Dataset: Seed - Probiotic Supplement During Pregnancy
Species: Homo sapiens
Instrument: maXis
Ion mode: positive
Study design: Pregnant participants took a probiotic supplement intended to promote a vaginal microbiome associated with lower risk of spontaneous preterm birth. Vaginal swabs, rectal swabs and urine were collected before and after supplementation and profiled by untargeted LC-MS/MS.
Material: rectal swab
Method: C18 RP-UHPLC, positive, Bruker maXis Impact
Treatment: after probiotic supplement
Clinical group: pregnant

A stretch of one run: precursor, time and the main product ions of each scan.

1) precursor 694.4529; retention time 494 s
694.453:100 691.499:14 692.502:4 283.264:2 447.293:1 117.088:1 337.104:1 175.136:1 199.125:1

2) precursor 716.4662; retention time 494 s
716.468:100 133.086:6 713.453:6 714.479:5 690.425:4

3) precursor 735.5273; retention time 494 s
735.528:100 733.490:2 337.104:2 732.482:1 732.524:1 365.136:1 338.105:1 695.457:1 556.461:1 672.936:1 182.116:1

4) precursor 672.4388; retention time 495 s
672.439:100 669.445:2 670.446:1 89.059:1 283.272:1 177.113:1 133.086:1 670.499:1 337.111:1

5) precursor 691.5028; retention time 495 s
691.502:100 689.440:2 688.470:1 337.104:1 689.361:1 157.122:1 155.106:1 365.135:1 366.139:1 688.432:1

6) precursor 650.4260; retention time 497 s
647.476:100 650.426:89 648.479:40 337.106:10

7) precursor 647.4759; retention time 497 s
647.475:100 337.107:6 645.404:2 645.445:2 505.285:1 644.449:1 337.068:1

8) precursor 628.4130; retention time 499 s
628.412:100 625.426:5 626.424:3 625.323:2 335.220:2 301.211:2 351.214:2 615.463:1 333.167:1 319.222:1 505.299:1 177.112:1 331.221:1 359.209:1 485.357:1 625.039:1 140.070:1 149.058:1

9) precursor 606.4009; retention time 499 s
606.399:100 603.448:35 604.452:17 535.339:2

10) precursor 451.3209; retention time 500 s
451.320:100 433.321:6 407.331:5 437.341:5 449.316:4 217.123:4 435.328:4 107.084:4 159.116:3 187.148:3 119.084:3

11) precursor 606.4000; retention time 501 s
606.400:100 603.449:34 604.452:11 437.232:9 603.376:4 438.242:2 337.103:1 603.323:1 487.303:1 331.183:1 428.227:1

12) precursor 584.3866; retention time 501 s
584.386:100 581.409:2 582.403:1 437.234:1 319.143:1

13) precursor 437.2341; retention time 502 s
437.233:100 152.960:4 434.330:1 435.307:1 187.147:1 137.132:1

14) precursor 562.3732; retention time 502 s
562.373:100 559.420:10 560.423:5 437.235:1 207.138:1 560.370:1 520.319:1

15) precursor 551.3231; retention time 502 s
551.323:100 437.232:14 449.253:11 477.247:10 495.266:6 451.268:5 549.381:5 450.258:5 438.238:3 478.252:2 421.186:2 133.083:2 431.215:2 519.310:2 549.304:1 493.259:1 393.187:1 333.190:1

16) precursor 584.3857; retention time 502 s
584.386:100 437.233:7 582.375:7 582.406:6 558.023:5 581.439:4 581.371:4 177.128:4 207.102:3 217.122:3 319.140:3

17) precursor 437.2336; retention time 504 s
437.234:100 152.959:5 395.291:2 107.081:2

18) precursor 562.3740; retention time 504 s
559.135:100 560.136:98 562.379:46 437.234:13 515.319:7 411.359:7 560.382:5 207.137:5 455.290:5 259.161:4 463.280:4 559.398:4

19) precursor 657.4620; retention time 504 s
657.461:100 655.453:2 654.456:2 437.237:1 227.131:1 97.101:1 361.202:1 653.902:1

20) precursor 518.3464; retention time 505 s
518.346:100 516.343:3 515.395:2 515.336:1 133.087:1 209.075:1 516.398:1 475.334:1 299.072:1 477.326:1 293.218:1

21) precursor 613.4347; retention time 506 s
613.433:100 611.412:12 317.173:9 611.911:9 610.345:5 437.235:5 611.341:1 318.181:1 328.235:1

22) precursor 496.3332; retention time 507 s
496.332:100 437.233:31 493.350:10 438.244:8 494.329:4 439.225:4 313.277:3 227.132:3 153.090:2 125.094:2 457.331:2

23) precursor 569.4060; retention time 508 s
569.406:100 567.381:4 567.431:3 566.405:3 265.249:3 566.381:3 522.398:2 437.234:2 337.101:2 248.244:2

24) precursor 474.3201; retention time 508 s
474.318:100 427.360:7 121.102:7 95.084:6 119.083:5 107.084:4 428.380:4 153.092:4 149.130:4 471.358:4 472.327:4 363.176:4 191.185:3 205.194:3 203.185:3 471.812:3

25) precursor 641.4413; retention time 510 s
641.441:100 639.449:6 305.156:6 337.111:2 638.408:2 325.204:2 639.326:2

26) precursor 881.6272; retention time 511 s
881.627:100 565.306:10 878.623:9 879.591:8 878.563:4 437.331:4

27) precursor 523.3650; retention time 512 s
523.365:100 381.297:5 521.347:5 520.366:2

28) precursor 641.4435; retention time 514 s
641.441:100 305.159:3 639.453:3 638.447:2 639.332:2 337.110:2 184.888:1

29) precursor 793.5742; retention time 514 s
793.574:100 791.591:13 791.545:13 337.111:11 437.234:7 365.141:6 790.501:5

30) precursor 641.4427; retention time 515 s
641.443:100 305.156:5 639.453:5 638.508:3 311.300:3 638.415:3 638.466:3 325.199:2 639.328:2

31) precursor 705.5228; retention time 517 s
705.521:100 542.451:50 543.451:19 158.081:14 703.500:14 365.137:12 702.523:12 540.467:7 184.076:6 337.105:6 140.070:6 524.428:5 413.386:5 702.464:4

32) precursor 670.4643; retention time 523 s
670.464:100 667.443:4 668.514:3 667.389:2 667.512:2 668.421:2 667.094:2

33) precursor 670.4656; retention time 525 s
670.466:100 667.520:2 667.463:2 668.522:2 667.416:1 407.206:1 401.234:1 312.305:1

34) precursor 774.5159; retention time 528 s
774.517:100 459.328:9 337.110:7 771.547:5 460.331:3 461.330:2 323.154:2 772.544:2 342.226:2

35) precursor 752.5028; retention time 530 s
752.503:100 749.525:4 260.239:3 337.110:2 750.533:2 662.446:2 748.544:2

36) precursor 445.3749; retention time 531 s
442.382:100 443.387:24 288.243:6 233.194:4 149.096:4 149.134:3 236.176:3 424.372:3

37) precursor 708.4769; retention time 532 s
708.476:100 706.496:10 706.161:8 706.828:5 705.482:2 365.138:1

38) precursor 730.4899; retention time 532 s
730.489:100 727.518:10 728.494:8 184.075:8 387.251:7 423.382:5

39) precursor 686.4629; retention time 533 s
686.462:100 117.091:1 497.286:1 479.276:1 387.259:1

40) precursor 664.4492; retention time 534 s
664.449:100 661.474:1

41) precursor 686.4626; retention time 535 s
686.463:100 117.090:10 447.301:7 621.420:7 389.250:7 684.503:6 683.475:6 233.176:6 563.380:6 642.934:5 683.524:5 331.216:4 505.351:4 361.210:4 653.923:4 166.128:4 175.135:4

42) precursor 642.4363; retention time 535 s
642.436:100 317.176:1 89.061:1

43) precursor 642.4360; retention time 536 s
642.436:100 317.175:1 639.456:1

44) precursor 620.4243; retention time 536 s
620.422:100 540.016:45 477.999:16 558.026:15 476.002:10 455.996:9 393.977:8 415.979:7 413.985:6 331.960:6 541.017:5 351.967:3 457.993:3 289.947:3 353.963:3 478.998:2 291.944:2 125.992:2 269.941:2 333.951:2 395.970:2 416.968:2

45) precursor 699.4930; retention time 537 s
699.492:100 620.425:4 409.275:3 697.510:3 447.306:2 496.340:2 467.320:2 467.820:2 438.288:2 351.234:2 621.431:2 696.467:2 620.923:1 696.529:1 380.252:1 525.865:1 329.251:1 438.792:1 389.267:1 665.450:1 401.234:1 496.844:1

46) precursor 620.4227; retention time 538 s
620.422:100 540.017:46 477.998:15 558.027:13 476.002:9 393.978:9 455.996:8 413.986:7 415.980:6 331.958:6 541.018:5 457.993:4 351.965:3 395.975:2 125.993:2 291.945:2 479.005:2 290.931:2 311.953:2 289.945:2 269.940:2 274.937:2

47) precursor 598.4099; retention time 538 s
598.409:100 133.087:1 596.424:1

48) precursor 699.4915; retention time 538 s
699.490:100 697.480:2 620.420:2 438.301:2 620.925:1 389.259:1 117.091:1 409.281:1 697.539:1 621.437:1 313.204:1 371.247:1 554.375:1 467.312:1 447.299:1 351.232:1 598.407:1 349.187:1 496.343:1 525.361:1 496.839:1 409.783:1

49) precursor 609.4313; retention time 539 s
355.077:100 607.338:35 576.397:35 223.064:32 576.898:32 267.001:22 371.107:22 606.409:21 356.079:20 285.011:19 299.067:17 359.037:17 577.399:16 341.026:15 149.047:12 607.432:12 225.043:11 609.434:9 268.000:8 607.399:7 73.044:7 224.066:7

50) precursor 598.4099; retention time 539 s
598.408:100 596.456:1

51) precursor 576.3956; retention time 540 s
576.395:100 133.087:1 574.392:1

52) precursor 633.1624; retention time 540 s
633.161:100 598.412:5 357.074:4 223.067:3 598.909:2 355.071:2 356.074:2 631.458:1 630.464:1 576.393:1 287.014:1 301.062:1 300.070:1 225.052:1 227.042:1 464.370:1 269.002:1 361.030:1 362.029:1 281.051:1 285.017:1 630.399:1

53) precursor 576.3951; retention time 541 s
576.395:100 574.393:1 263.163:1 321.170:1 573.429:1

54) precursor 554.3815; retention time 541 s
554.381:100 551.402:1 551.645:1 552.405:1

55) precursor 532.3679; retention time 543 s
532.368:100 531.391:2

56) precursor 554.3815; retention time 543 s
554.381:100 551.641:25 552.411:6 551.403:6 416.506:4 552.360:3

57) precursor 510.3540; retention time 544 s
510.354:100 256.268:1 355.287:1

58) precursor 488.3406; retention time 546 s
488.340:100 485.373:4 184.892:2

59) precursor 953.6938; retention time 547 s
953.695:100 951.715:3 337.114:2

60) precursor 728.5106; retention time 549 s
728.509:100 725.846:16 725.509:13 726.179:12 726.511:7 726.851:2 725.167:1 337.104:1 184.894:1 261.110:1 233.115:1 724.836:1 726.112:1 725.430:1

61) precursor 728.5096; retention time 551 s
728.511:100 337.109:23 725.508:17 725.843:15 726.178:13 726.508:5 338.110:4 726.846:2 413.277:1 423.369:1 725.170:1 301.144:1 117.090:1

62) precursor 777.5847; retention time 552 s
777.584:100 775.542:2 337.109:1 612.423:1 496.341:1 774.516:1 774.573:1 725.506:1

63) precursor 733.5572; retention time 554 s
733.555:100 730.014:8 730.515:6 731.492:4 731.019:3 729.503:3 731.558:2 184.080:1 730.833:1 261.112:1
